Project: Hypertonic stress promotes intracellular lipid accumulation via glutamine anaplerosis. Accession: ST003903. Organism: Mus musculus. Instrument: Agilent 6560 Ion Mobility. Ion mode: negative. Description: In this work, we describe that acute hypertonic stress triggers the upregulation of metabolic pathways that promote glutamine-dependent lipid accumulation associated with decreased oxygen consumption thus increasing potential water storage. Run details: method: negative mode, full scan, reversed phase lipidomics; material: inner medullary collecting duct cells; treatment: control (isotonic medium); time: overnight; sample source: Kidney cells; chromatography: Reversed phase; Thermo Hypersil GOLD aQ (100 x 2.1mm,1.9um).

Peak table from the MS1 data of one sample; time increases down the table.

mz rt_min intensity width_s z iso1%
483.0179 20.72 1.8e4 129 - -
242.9909 20.72 1.6e4 117 - -
304.9975 20.72 1.5e4 14 - -
1185.0799 20.72 8.2e3 121 - -
739.0420 20.74 1.3e4 455 - -
377.0087 20.76 1.4e4 447 - -
521.0221 20.77 1.5e4 448 - -
146.9873 20.79 8.2e3 8 - -
369.0026 20.82 1.9e4 51 - -
257.0026 20.82 1.4e4 291 - -
397.0120 20.84 1.6e4 170 - -
715.0391 20.84 1.4e4 449 - -
292.9974 20.84 1.2e4 20 - -
255.0043 20.86 1.1e4 12 - -
264.9910 20.89 1.4e4 42 - -
369.0330 20.89 1.1e4 19 - -
1001.0609 20.89 1.1e4 435 - -
206.9882 20.89 7.7e3 8 - -
262.9932 20.90 1.2e4 13 - -
305.0058 20.92 1.5e4 20 - -
337.0068 20.95 1.5e4 24 - -
271.0044 20.95 1.0e4 8 - -
257.1751 20.97 8.3e3 73 - -
1137.0742 21.00 8.7e3 296 - -
205.0064 21.00 8.3e3 16 - -
911.0564 21.02 1.1e4 501 - -
271.0010 21.02 1.1e4 16 - -
197.0022 21.04 7.9e3 8 - -
251.0011 21.05 1.2e4 31 - -
230.9874 21.07 1.3e4 106 - -
154.9928 21.07 7.9e3 74 - -
461.0179 21.09 1.3e4 103 - -
232.9848 21.09 1.1e4 268 - -
276.9957 21.10 1.9e4 122 - -
369.0327 21.10 1.2e4 24 - -
267.0055 21.10 1.1e4 13 - -
266.9878 21.12 1.1e4 13 - -
1053.0677 21.12 9.8e3 395 - -
260.9970 21.14 1.0e4 5 - -
127.0397 21.14 8.2e3 29 - -
265.0088 21.17 1.1e4 42 - -
1093.0695 21.17 9.0e3 385 - -
1189.0789 21.17 7.6e3 163 - -
207.0040 21.20 8.9e3 24 - -
299.1491 21.20 8.7e3 32 - -
238.9946 21.20 8.1e3 46 - -
243.1231 21.20 7.6e3 46 - -
230.9969 21.22 1.1e4 9 - -
260.9987 21.22 1.0e4 27 - -
202.9942 21.22 7.5e3 12 - -
431.2276 21.24 7.8e3 45 - -
323.0096 21.25 2.2e4 450 - -
563.0249 21.25 1.5e4 179 - -
1057.0667 21.25 1.0e4 397 - -
166.9937 21.25 9.8e3 205 - -
337.0084 21.27 1.4e4 23 - -
216.9913 21.27 1.2e4 98 - -
283.0059 21.27 1.2e4 7 - -
325.1847 21.29 1.7e4 399 - -
273.0085 21.29 1.4e4 31 - -
266.9985 21.29 1.1e4 16 - -
353.0078 21.30 1.6e4 231 - -
209.0030 21.30 1.2e4 199 - -
111.0450 21.30 9.2e3 179 - -
1113.0734 21.32 9.2e3 385 - -
555.0236 21.34 1.4e4 450 - -
251.0093 21.34 8.5e3 4 - -
250.9943 21.35 1.0e4 4 - -
315.0030 21.37 1.2e4 5 - -
229.0074 21.37 9.8e3 298 - -
127.0397 21.39 9.1e3 49 - -
206.9998 21.39 7.7e3 13 - -
994.9362 21.40 1.4e4 276 - -
327.0018 21.40 1.3e4 87 - -
265.0088 21.40 9.3e3 5 - -
357.1892 21.40 7.7e3 43 - -
369.0040 21.42 1.8e4 85 - -
218.9878 21.42 1.2e4 149 - -
205.0062 21.42 8.4e3 11 - -
254.9882 21.44 1.5e4 10 - -
231.0033 21.47 1.3e4 106 - -
1055.0692 21.47 1.0e4 398 - -
299.1493 21.47 8.5e3 103 - -
197.0011 21.47 7.8e3 7 - -
299.0002 21.49 1.6e4 65 - -
245.0016 21.54 1.3e4 9 - -
170.9873 21.54 8.3e3 60 - -
305.0042 21.55 1.3e4 6 - -
244.9844 21.55 1.1e4 9 - -
345.1554 21.55 7.7e3 21 - -
234.9995 21.57 9.9e3 53 - -
264.9954 21.59 1.2e4 14 - -
313.2376 21.59 8.0e3 41 - -
254.9933 21.60 1.5e4 16 - -
263.0021 21.60 1.3e4 196 - -
369.0334 21.62 1.2e4 18 - -
315.0099 21.62 1.0e4 8 - -
207.0048 21.62 8.0e3 32 - -
336.9982 21.63 1.5e4 17 - -
253.0089 21.63 8.5e3 44 - -
260.9958 21.65 1.0e4 8 - -
205.0064 21.65 8.9e3 7 - -
365.0112 21.67 1.4e4 77 - -
243.1231 21.67 7.9e3 6 - -
264.9908 21.68 1.4e4 22 - -
283.0044 21.68 1.3e4 8 - -
209.0031 21.68 1.2e4 97 - -
271.0173 21.68 9.2e3 31 - -
777.0441 21.73 1.3e4 501 - -
305.0039 21.75 1.2e4 9 - -
266.9981 21.75 1.1e4 18 - -
254.9873 21.77 1.5e4 8 - -
525.0236 21.78 1.4e4 229 - -
357.1898 21.78 8.2e3 17 - -
397.0141 21.80 1.3e4 10 - -
154.9928 21.80 9.1e3 39 - -
423.0102 21.82 2.0e4 447 - -
273.0096 21.82 1.5e4 92 - -
254.9922 21.83 1.6e4 8 - -
315.0061 21.83 1.3e4 80 - -
202.9944 21.83 8.0e3 30 - -
363.0080 21.87 1.8e4 284 - -
367.0114 21.87 1.5e4 6 - -
294.9990 21.87 1.3e4 7 - -
250.9942 21.88 1.2e4 5 - -
251.0096 21.88 8.8e3 5 - -
389.0093 21.90 1.7e4 448 - -
304.9965 21.90 1.3e4 12 - -
253.0090 21.90 8.0e3 20 - -
401.0079 21.92 2.0e4 56 - -
421.1875 21.92 1.9e4 459 - -
326.9987 21.92 1.4e4 18 - -
199.0003 21.95 9.3e3 89 - -
463.0162 21.97 1.4e4 55 - -
265.0090 21.98 1.1e4 62 - -
666.5088 22.00 7.8e3 36 - -
597.0284 22.02 1.6e4 448 - -
333.0083 22.08 1.6e4 212 - -
337.0086 22.08 1.4e4 19 - -
243.0043 22.08 1.0e4 8 - -
162.9825 22.12 1.2e4 312 - -
200.9993 22.12 7.8e3 11 - -
206.9883 22.12 7.5e3 19 - -
369.0329 22.13 1.1e4 49 - -
305.0059 22.15 1.5e4 18 - -
266.9878 22.17 1.2e4 26 - -
251.0092 22.18 9.0e3 10 - -
1177.0773 22.20 8.3e3 86 - -
238.9947 22.20 8.2e3 36 - -
373.1859 22.22 8.9e3 55 - -
182.9875 22.22 7.7e3 14 - -
329.0047 22.23 1.2e4 48 - -
254.9873 22.25 1.5e4 28 - -
271.0032 22.25 1.1e4 5 - -
266.9993 22.27 1.1e4 35 - -
185.0814 22.27 1.1e4 235 - -
313.2376 22.27 9.0e3 67 - -
1161.0754 22.27 7.7e3 137 - -
251.0022 22.28 1.1e4 10 - -
274.9982 22.30 1.5e4 36 - -
260.9978 22.30 1.1e4 34 - -
357.1896 22.30 8.1e3 59 - -
407.0099 22.31 1.5e4 25 - -
298.9946 22.31 1.5e4 9 - -
311.0033 22.31 1.0e4 47 - -
212.9976 22.31 1.0e4 52 - -
226.9964 22.33 1.9e4 449 - -
311.1687 22.33 1.5e4 322 - -
477.0199 22.35 1.4e4 42 - -
353.0073 22.36 1.4e4 24 - -
292.9978 22.36 1.2e4 20 - -
921.0568 22.36 1.1e4 444 - -
170.9876 22.36 9.1e3 63 - -
305.0201 22.38 1.3e4 15 - -
185.0274 22.38 1.1e4 318 - -
230.9873 22.40 1.2e4 15 - -
266.9877 22.40 1.1e4 16 - -
495.0200 22.41 1.4e4 33 - -
250.9942 22.41 1.2e4 17 - -
214.9950 22.41 1.0e4 45 - -
240.9901 22.41 8.9e3 7 - -
207.0047 22.41 8.5e3 46 - -
387.2014 22.41 8.4e3 253 - -
245.0011 22.43 1.3e4 11 - -
264.9908 22.43 1.3e4 59 - -
325.0011 22.43 1.3e4 29 - -
337.0078 22.43 1.3e4 6 - -
251.0094 22.43 9.7e3 17 - -
190.9937 22.43 8.1e3 14 - -
257.1750 22.45 8.1e3 44 - -
304.9971 22.46 1.4e4 15 - -
267.0053 22.46 1.1e4 16 - -
202.9948 22.46 7.7e3 24 - -
244.9845 22.48 1.2e4 11 - -
283.0036 22.50 1.3e4 53 - -
242.9874 22.50 1.2e4 4 - -
222.9998 22.51 1.1e4 21 - -
264.9959 22.53 1.3e4 14 - -
243.1231 22.53 8.3e3 50 - -
395.0116 22.55 1.5e4 27 - -
